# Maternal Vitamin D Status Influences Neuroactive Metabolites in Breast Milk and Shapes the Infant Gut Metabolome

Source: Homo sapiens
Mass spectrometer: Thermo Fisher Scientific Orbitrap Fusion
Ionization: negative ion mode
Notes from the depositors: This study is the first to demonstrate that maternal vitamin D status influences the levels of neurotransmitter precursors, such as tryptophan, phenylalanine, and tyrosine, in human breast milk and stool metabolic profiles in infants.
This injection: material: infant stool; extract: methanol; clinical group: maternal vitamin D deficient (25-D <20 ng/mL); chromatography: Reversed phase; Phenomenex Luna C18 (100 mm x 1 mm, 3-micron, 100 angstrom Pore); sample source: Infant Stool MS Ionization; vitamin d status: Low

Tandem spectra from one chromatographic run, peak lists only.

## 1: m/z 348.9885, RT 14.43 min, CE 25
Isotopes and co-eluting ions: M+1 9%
101.941;6 145.931;8 202.044;5 202.050;7 202.079;100 202.101;8 202.108;4

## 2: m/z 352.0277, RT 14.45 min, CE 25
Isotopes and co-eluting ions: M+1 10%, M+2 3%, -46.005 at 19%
102.948;5 146.939;6 202.039;3 202.043;3 202.050;6 202.079;100 202.101;10 202.107;4 202.113;3 202.888;3 218.043;4 324.034;5

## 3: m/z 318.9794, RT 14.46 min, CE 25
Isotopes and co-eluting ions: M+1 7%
118.992;42 168.989;87 202.050;7 202.079;100 202.101;8 318.980;71

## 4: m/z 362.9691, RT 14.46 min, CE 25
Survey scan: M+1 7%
118.992;6 168.989;22 202.038;3 202.050;7 202.079;100 202.101;9 202.889;3 318.980;20

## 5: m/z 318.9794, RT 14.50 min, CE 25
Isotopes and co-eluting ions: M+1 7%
118.992;26 168.989;59 202.043;6 202.079;100 202.101;13 202.107;6 318.980;41

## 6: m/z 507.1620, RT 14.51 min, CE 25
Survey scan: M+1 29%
113.024;8 202.044;6 202.079;100 202.101;10 202.107;6

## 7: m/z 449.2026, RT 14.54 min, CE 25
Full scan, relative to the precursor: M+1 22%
202.044;6 202.079;100 202.101;11 202.107;5

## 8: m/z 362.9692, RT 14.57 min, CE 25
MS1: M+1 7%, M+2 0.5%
118.992;12 168.989;32 202.044;7 202.050;7 202.079;100 202.101;10 202.108;5 318.980;34

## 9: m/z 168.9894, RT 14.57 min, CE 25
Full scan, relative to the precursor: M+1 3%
57.929;3 58.922;2 92.084;3 97.945;2 98.088;3 168.989;100

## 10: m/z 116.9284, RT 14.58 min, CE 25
73.029;15 99.925;43 116.928;100

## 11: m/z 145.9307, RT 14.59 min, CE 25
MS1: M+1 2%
80.995;44 83.050;100 101.061;94

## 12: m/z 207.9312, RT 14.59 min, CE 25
101.941;7 117.936;3 145.931;8 202.079;100 202.101;9 202.114;5 202.887;4

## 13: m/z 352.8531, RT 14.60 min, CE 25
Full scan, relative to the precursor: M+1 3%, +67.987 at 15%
146.938;5 202.050;9 202.079;100 202.101;10 202.108;3 202.114;3 202.887;4 218.043;5 218.869;4 306.023;4

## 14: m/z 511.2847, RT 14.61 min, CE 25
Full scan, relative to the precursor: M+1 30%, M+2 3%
120.012;88 134.028;4 202.044;6 202.079;100 202.101;11 202.107;5 202.887;3 368.190;24 369.193;4

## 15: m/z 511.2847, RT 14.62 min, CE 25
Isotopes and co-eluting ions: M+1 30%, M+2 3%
120.012;45 202.044;5 202.050;6 202.079;100 202.101;10 202.108;5 368.190;9 369.193;5

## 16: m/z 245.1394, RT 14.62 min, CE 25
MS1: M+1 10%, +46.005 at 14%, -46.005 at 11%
180.989;3 202.044;6 202.050;5 202.079;100 202.101;11 202.108;5

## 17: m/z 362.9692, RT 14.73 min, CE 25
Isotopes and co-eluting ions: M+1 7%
118.992;11 168.989;38 202.079;100 202.101;9 202.108;4 318.980;30

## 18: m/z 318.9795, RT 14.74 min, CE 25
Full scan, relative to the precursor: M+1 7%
118.992;41 168.989;93 202.079;100 202.101;12 202.107;6 202.888;3 318.980;75

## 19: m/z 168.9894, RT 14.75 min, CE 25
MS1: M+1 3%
58.892;4 60.602;3 65.511;3 65.876;3 81.273;3 121.829;3 126.674;3 127.549;4 168.989;100

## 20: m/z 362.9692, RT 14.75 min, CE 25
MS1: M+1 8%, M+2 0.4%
118.992;10 168.989;26 202.039;3 202.050;7 202.079;100 202.101;10 202.107;5 202.889;4 318.980;21

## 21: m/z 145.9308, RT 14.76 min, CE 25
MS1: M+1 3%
83.050;97 101.061;100 111.870;43 120.145;36 123.869;41

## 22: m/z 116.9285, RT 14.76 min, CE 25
73.029;15 99.008;2 99.925;48 116.928;100

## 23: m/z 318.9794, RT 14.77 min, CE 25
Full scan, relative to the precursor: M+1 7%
118.992;26 168.989;63 169.993;3 202.079;100 202.101;9 202.107;4 318.980;39

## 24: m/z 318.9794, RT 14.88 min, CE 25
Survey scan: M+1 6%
118.992;29 168.989;59 169.993;4 202.079;100 202.101;11 202.108;5 202.887;3 318.980;40

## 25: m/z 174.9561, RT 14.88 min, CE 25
55.910;11 84.005;12 96.023;14 101.021;12 118.966;48 146.961;100 150.938;24

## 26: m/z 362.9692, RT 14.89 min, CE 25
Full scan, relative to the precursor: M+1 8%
118.992;12 168.989;41 202.079;100 202.101;10 202.107;5 202.887;4 318.980;28

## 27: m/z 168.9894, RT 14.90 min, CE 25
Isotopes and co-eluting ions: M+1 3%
53.030;3 92.907;2 115.008;2 120.020;2 120.028;3 168.989;100

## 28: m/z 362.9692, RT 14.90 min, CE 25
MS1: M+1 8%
118.992;9 168.989;27 202.079;100 202.101;9 202.107;5 202.888;6 318.980;25

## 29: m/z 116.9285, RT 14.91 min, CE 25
73.029;15 99.009;2 99.925;52 116.928;100

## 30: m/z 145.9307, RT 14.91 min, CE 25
60.915;27 79.036;27 80.036;30 83.050;68 100.933;46 101.060;100 117.883;28 133.115;32
